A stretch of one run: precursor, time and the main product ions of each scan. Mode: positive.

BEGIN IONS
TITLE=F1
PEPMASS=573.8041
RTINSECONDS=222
98.0467 12
118.0856 23
167.1171 10
171.1463 54
172.1589 9
180.1113 9
199.1438 100
200.1116 8
217.1389 9
227.0965 13
245.1311 19
249.1218 9
267.0911 9
307.1438 13
339.1422 8
342.1246 9
342.1850 9
343.1875 10
344.1726 29
366.1609 14
397.2189 8
399.2134 10
428.3002 9
453.2252 10
455.2595 12
464.2063 9
472.2937 12
473.2875 10
474.7463 69
475.2423 31
475.7507 9
480.2509 17
508.2423 16
523.3273 12
571.3453 11
END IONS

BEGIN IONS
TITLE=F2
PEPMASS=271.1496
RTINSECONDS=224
95.0521 8
109.1037 4
111.0830 9
141.0943 9
145.0944 11
151.0928 9
151.1222 9
165.0766 6
165.1693 8
167.1031 7
169.1247 6
171.1083 4
175.1096 6
179.1072 8
183.0773 8
184.0695 7
191.1448 7
192.1093 7
195.0944 6
209.1531 4
210.1136 10
210.1575 8
211.0980 5
211.1680 11
212.1563 9
215.0797 7
215.1274 6
227.1311 7
231.1207 8
233.1208 6
233.1502 5
243.1228 5
251.2025 7
253.1445 26
254.1069 5
271.1527 100
END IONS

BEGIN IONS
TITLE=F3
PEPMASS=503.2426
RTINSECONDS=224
95.0868 6
107.0492 7
109.0608 6
121.0655 6
150.0556 6
163.1095 9
171.0637 6
173.1212 10
181.1204 7
183.1443 7
188.1007 6
199.1067 9
212.0966 9
225.0749 11
249.1124 9
271.1340 7
272.1543 7
279.0891 9
281.0584 6
285.0795 6
291.1914 7
303.1147 6
315.0955 9
351.0909 6
368.1416 6
378.1863 9
383.1734 8
393.1524 10
405.1666 6
417.2014 6
467.2512 7
479.2145 11
482.2150 7
484.2438 7
501.2529 8
503.2449 100
END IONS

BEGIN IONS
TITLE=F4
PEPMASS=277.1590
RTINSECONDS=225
93.0695 13
101.0589 4
111.0814 9
121.0666 6
129.0900 4
131.0859 5
135.0910 3
139.0671 5
157.0874 5
157.1286 2
167.1028 11
175.1012 14
185.1171 17
187.1178 5
194.0891 4
195.1012 2
201.1010 7
203.0874 5
203.1265 50
204.1242 9
213.1115 35
213.1478 6
214.1077 5
217.1030 4
217.1460 9
231.1138 7
231.1536 4
232.0975 6
235.1237 5
241.1395 4
259.1522 100
260.1137 6
260.1573 14
267.0535 3
END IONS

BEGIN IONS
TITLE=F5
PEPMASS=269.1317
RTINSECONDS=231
107.0848 2
125.0966 6
137.0588 7
149.0630 5
152.0582 9
169.0457 6
176.0470 2
181.0829 9
189.1604 7
200.0798 3
209.2281 4
211.1305 4
212.1265 6
227.1194 4
233.1475 7
249.1031 4
249.1575 3
249.9418 2
251.1619 4
252.1295 4
252.1492 7
267.1159 5
267.1598 4
269.1335 100
END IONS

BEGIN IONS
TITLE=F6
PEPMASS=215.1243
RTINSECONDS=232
91.0535 17
95.0846 11
105.0696 9
123.0803 79
124.1221 3
124.8776 3
135.0760 9
141.0882 7
151.0733 100
152.0820 15
155.0997 10
169.1272 2
173.0860 10
187.0980 26
187.8753 3
196.1152 14
197.0825 12
197.1177 75
198.1125 6
199.0981 10
212.1053 13
215.1265 49
END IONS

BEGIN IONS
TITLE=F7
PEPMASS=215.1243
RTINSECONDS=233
93.0694 3
95.0878 25
97.0662 19
99.0443 10
123.0784 34
134.0724 14
142.0929 8
151.0756 96
151.1111 7
152.0818 25
157.0719 5
161.1394 3
169.0909 17
173.1288 11
176.0974 14
187.0994 20
197.1163 100
198.1213 21
215.1245 68
END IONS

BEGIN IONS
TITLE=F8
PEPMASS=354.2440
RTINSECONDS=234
80.0192 7
95.0836 9
101.9415 7
103.0746 78
104.0741 7
127.0724 8
127.1032 9
129.0538 8
145.1087 11
147.0998 30
151.1037 8
159.1034 12
165.1186 6
175.1124 11
191.1277 12
194.1314 8
207.1408 7
213.1081 8
213.1594 7
225.1115 6
231.1747 7
233.1445 7
235.1530 8
249.1577 7
253.1618 7
275.0933 12
281.1468 8
283.1355 8
307.2008 6
313.0992 8
319.2314 9
321.1049 8
335.1845 6
337.1392 9
352.2178 82
354.2487 100
END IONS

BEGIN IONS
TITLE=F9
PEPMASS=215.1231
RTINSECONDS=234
95.0856 61
101.0611 36
111.0433 32
123.0820 59
129.9328 9
130.9931 29
151.0778 96
152.0625 21
163.9277 9
169.0805 6
169.1008 32
172.0664 25
181.1200 29
187.1024 18
193.0011 35
197.1117 100
END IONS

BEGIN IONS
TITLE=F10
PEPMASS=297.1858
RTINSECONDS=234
83.0489 54
103.0745 55
105.8764 17
111.0773 58
114.0935 47
136.0733 56
139.0698 47
147.1001 39
155.1095 45
173.1281 49
174.1406 43
181.0642 45
191.1106 47
199.1018 24
209.0936 37
209.1355 25
211.8301 22
217.0768 44
233.1418 34
237.1123 39
239.2320 30
253.1405 38
257.2398 85
261.1726 39
262.1816 53
273.0994 34
275.0513 25
277.1532 47
278.1736 47
279.1561 22
281.1503 33
281.1782 39
295.1279 100
295.1717 91
END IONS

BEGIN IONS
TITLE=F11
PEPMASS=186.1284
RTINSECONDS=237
75.0200 8
99.0454 9
107.0482 7
107.0868 7
127.0865 3
136.1219 10
141.0870 8
142.0608 6
143.0851 9
145.1036 38
149.1650 3
157.0776 8
163.0896 7
163.1139 100
164.1067 14
165.0965 5
167.0908 8
168.1123 11
181.1254 30
186.1297 97
END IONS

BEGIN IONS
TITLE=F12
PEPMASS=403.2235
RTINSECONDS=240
113.0611 4
121.1005 4
125.0989 4
165.0948 4
167.0716 4
177.0545 4
189.1124 8
193.1276 4
199.0896 5
203.1292 7
207.0650 5
209.0806 5
217.1088 7
217.1354 4
227.1262 7
231.1133 8
235.1203 5
241.1187 4
243.1277 4
245.1426 10
246.1511 5
275.2042 4
283.1487 5
313.1327 4
317.1508 4
319.1623 3
331.1735 3
351.2563 4
367.2088 10
369.2011 4
369.2562 4
385.1866 4
385.2656 4
387.2054 27
401.1894 5
403.2274 100
END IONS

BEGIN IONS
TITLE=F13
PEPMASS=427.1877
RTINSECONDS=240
97.0641 15
99.0392 6
125.1030 6
137.0547 6
156.8014 6
165.1225 6
175.1117 6
180.1021 10
189.1281 7
209.0789 8
210.0962 6
211.0726 6
213.1027 7
216.1198 6
225.1118 59
226.1048 7
229.1190 5
239.0910 9
249.0757 7
259.0857 5
267.0942 6
267.1186 8
269.0852 7
275.0786 10
281.1063 8
289.1501 7
311.1531 9
311.2168 6
351.2065 7
357.2458 8
369.1973 7
374.1221 6
411.1784 5
425.2228 30
425.2884 6
427.1889 100
END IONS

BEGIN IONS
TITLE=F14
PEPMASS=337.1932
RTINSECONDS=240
101.1055 7
111.1131 9
137.0587 7
143.1044 9
151.0620 13
155.1008 6
165.0955 9
167.0703 100
169.0454 6
175.1453 6
181.1075 4
209.0863 11
211.1027 10
219.0850 9
223.1312 17
231.8460 3
235.1045 6
235.1288 9
237.1596 6
249.1104 6
262.0779 5
271.1576 4
273.1969 12
291.1068 6
295.0580 7
297.1689 4
299.1997 7
301.1320 6
309.1486 10
319.1894 11
335.1937 38
END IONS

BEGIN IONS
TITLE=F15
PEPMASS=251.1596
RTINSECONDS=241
99.0800 11
119.0692 8
123.0796 8
155.0799 9
163.1466 7
170.1280 8
173.1156 10
173.1370 9
175.1142 6
195.1009 4
211.0627 5
228.9904 6
233.1513 10
234.1446 12
234.1891 12
249.1117 12
249.1414 12
249.2278 5
251.1609 100
END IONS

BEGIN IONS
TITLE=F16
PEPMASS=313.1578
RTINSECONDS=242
85.0626 3
107.0455 2
113.0601 2
125.0572 2
125.0954 12
131.0999 2
143.1019 2
161.1034 2
167.0710 3
169.0856 5
197.1250 3
209.0859 3
211.1757 2
215.1795 4
219.1703 2
221.1601 2
231.1728 2
237.0841 3
241.0652 4
249.1254 2
251.1044 5
253.1105 2
253.1680 3
265.0627 2
266.1033 1
269.0853 2
271.0635 2
276.1584 3
277.1695 2
285.1092 2
294.2263 2
295.1527 3
296.1598 2
297.1495 3
311.1426 7
313.1620 100
END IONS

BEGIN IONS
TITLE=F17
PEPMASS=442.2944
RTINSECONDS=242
103.0772 8
104.0783 6
123.0774 7
131.0982 4
147.1055 6
159.1130 6
162.0168 6
176.0602 5
181.0481 5
184.0640 5
193.0575 6
197.0816 5
221.1484 6
225.1039 9
226.0911 6
233.0984 5
239.0708 7
241.0731 6
243.1064 4
244.0848 5
245.0662 5
251.1291 5
253.1736 7
275.2132 6
307.0981 4
313.1610 6
329.1717 5
373.2465 4
393.2418 5
405.2233 5
406.1844 5
422.2059 5
425.1520 5
426.2799 6
439.2137 4
442.2996 100
END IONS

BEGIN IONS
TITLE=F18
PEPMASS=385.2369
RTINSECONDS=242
89.0622 30
98.9718 21
99.0420 56
103.0758 55
125.0579 23
133.0872 50
147.0957 42
153.0385 37
163.0647 16
173.1331 22
177.1097 50
178.1116 17
184.0245 21
191.1287 23
192.0732 20
193.0941 21
206.0914 19
208.1072 16
216.1137 18
221.1333 18
225.1089 24
253.0774 18
253.1822 17
255.0850 16
259.1372 18
295.1575 17
297.1920 21
309.1726 22
323.0865 25
331.1758 16
351.1738 18
368.2730 19
369.2486 22
370.2090 17
383.2108 30
385.2353 100
END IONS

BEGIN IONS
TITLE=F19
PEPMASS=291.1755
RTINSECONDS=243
93.0685 26
97.0989 17
109.1012 23
125.0962 7
151.0798 9
153.0856 4
155.1109 9
165.8089 2
171.1133 6
179.1692 3
189.1254 9
190.1305 10
192.0679 8
199.1242 3
207.1115 4
209.1564 7
217.1443 68
218.1399 8
227.1261 26
228.1241 12
231.1373 9
233.0824 8
233.1892 2
233.7303 6
253.1268 8
273.1341 27
273.1663 100
274.1719 33
275.1718 15
END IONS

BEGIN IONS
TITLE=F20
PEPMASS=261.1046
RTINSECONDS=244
167.0654 5
173.1792 5
179.0688 12
193.1182 9
195.1378 6
209.1548 12
217.1562 7
230.1076 2
261.1084 100
END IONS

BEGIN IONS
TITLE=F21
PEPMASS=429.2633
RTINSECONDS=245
103.0774 32
133.0858 52
137.0923 18
145.1066 15
147.1011 76
155.1103 26
161.1192 15
167.1108 36
170.1179 20
177.1097 16
181.0993 17
183.1009 21
199.1036 20
207.0461 16
207.1178 20
215.1483 25
216.0170 21
222.1497 15
230.1964 19
236.1599 17
237.0721 24
243.0275 17
251.1614 19
254.1763 21
265.1682 18
266.1458 15
301.0839 15
316.1437 17
352.2240 16
393.1254 22
393.1927 16
410.2673 15
418.2753 17
427.2071 23
427.2665 100
429.2586 41
END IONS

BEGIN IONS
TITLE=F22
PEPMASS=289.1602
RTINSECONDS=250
95.0833 12
97.0895 3
99.0318 15
107.0882 19
119.0870 19
125.0929 9
133.0954 17
151.1080 9
165.1246 16
169.0472 13
171.0970 8
197.1105 15
197.1599 5
207.0600 11
207.1021 24
217.1436 13
224.9599 13
225.1101 36
242.2124 10
243.1273 100
244.1304 43
253.1414 9
261.1339 12
263.1299 13
271.1577 22
272.1625 13
273.1691 71
END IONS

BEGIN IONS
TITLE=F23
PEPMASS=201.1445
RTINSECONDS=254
95.0836 24
97.0621 42
99.0432 50
120.0694 40
127.1043 49
141.0697 35
183.0941 100
END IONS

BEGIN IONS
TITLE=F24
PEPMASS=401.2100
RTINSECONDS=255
97.1042 60
111.0812 33
125.0926 45
159.0587 32
185.1165 33
190.1197 29
209.0903 42
213.1135 45
227.1285 100
228.1295 31
229.0933 52
231.1720 53
235.1395 30
240.1363 30
241.1031 36
242.1438 40
245.1084 42
253.0832 30
261.0693 29
261.1323 29
265.0823 31
266.1269 35
269.1350 39
271.1181 31
282.0840 32
289.1027 32
289.1885 34
292.1959 33
330.1063 49
365.1967 34
367.2119 59
373.1716 39
383.1949 41
399.1832 83
399.2331 37
399.2720 32
END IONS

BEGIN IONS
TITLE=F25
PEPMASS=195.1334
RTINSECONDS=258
107.0831 19
113.0986 16
121.0980 19
135.1198 8
138.0687 9
159.1157 19
175.9832 15
177.1230 11
195.1368 100
END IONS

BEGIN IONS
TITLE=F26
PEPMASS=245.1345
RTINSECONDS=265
97.0785 27
116.0825 17
135.0865 33
139.1060 27
173.1191 17
186.1343 23
189.1059 81
199.1089 15
200.1353 12
226.1178 11
226.2022 13
231.1522 7
232.9147 7
240.1238 18
245.1375 100
END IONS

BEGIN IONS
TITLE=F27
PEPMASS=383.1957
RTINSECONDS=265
79.0699 34
95.0782 24
166.1214 19
167.0712 34
171.0966 20
183.0956 32
191.0881 18
213.1516 16
217.1274 28
217.1447 29
219.1346 25
221.1525 35
223.1358 15
227.1112 28
236.0841 18
246.1570 26
247.1956 22
253.1171 17
255.0887 20
261.1156 16
267.1596 30
286.1187 16
308.6941 15
310.1516 19
321.1605 16
323.1707 19
335.2020 18
337.1684 39
339.2173 18
349.2400 34
363.2107 17
367.1993 18
367.2508 23
368.2149 19
375.0768 15
381.2199 100
END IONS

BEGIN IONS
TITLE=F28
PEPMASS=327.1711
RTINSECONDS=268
95.0874 12
99.0425 13
99.0708 12
101.0643 15
121.0944 13
125.0968 10
127.1083 9
133.1010 10
143.0683 13
151.0697 10
158.1540 9
161.0578 14
163.1168 9
163.1444 24
166.0346 9
179.1141 15
181.0475 10
189.1261 14
195.0990 10
199.1043 12
203.1187 16
247.2018 12
269.2526 10
275.0755 12
284.1164 9
285.2747 14
292.1602 14
293.2079 11
296.6945 9
299.1044 14
307.1852 14
309.1948 10
311.1300 10
325.2038 23
325.2763 14
327.1753 100
END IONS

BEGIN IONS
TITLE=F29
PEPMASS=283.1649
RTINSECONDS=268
85.0649 6
91.0538 5
97.0624 10
97.0981 7
107.0491 94
108.0519 4
123.0814 6
137.1322 5
147.0511 3
147.0773 7
167.0958 4
169.0783 10
181.1188 5
182.1272 5
189.0944 4
189.1266 20
190.1145 6
191.0682 5
209.1807 6
225.0771 8
225.1629 7
230.1132 4
243.1336 4
243.2036 4
247.2353 5
248.1777 5
261.0403 3
264.1159 7
265.1409 6
265.1740 6
267.1933 4
281.1063 6
281.1318 11
281.1681 4
281.2339 6
283.1669 100
END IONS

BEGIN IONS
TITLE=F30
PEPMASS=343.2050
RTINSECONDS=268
99.0828 7
121.0608 5
125.0956 13
127.0679 4
135.1165 5
147.0403 6
153.0863 9
163.0739 5
163.1139 7
167.1106 5
185.1139 8
195.1396 4
195.9734 7
197.1468 6
198.0579 6
209.0892 6
217.1438 8
217.1591 7
249.1264 4
251.1994 5
259.0897 7
265.1855 4
269.1923 8
278.1421 6
279.1959 5
290.1764 7
290.1983 6
292.1076 5
297.1704 4
305.1707 6
307.1915 6
323.1662 6
325.2315 5
326.2365 6
341.2179 4
343.2081 100
END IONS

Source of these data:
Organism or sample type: Mus musculus
Instrument: maXis
Preparation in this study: Mouse samples and SA113 culture extracts (EtOAc/CHCl3 or MeOH) analysed by LC-MS on a maXis qTOF instrument.
Sample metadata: group: G1
Study: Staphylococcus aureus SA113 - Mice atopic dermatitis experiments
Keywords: atopic dermatitis, Staphylococcus aureus
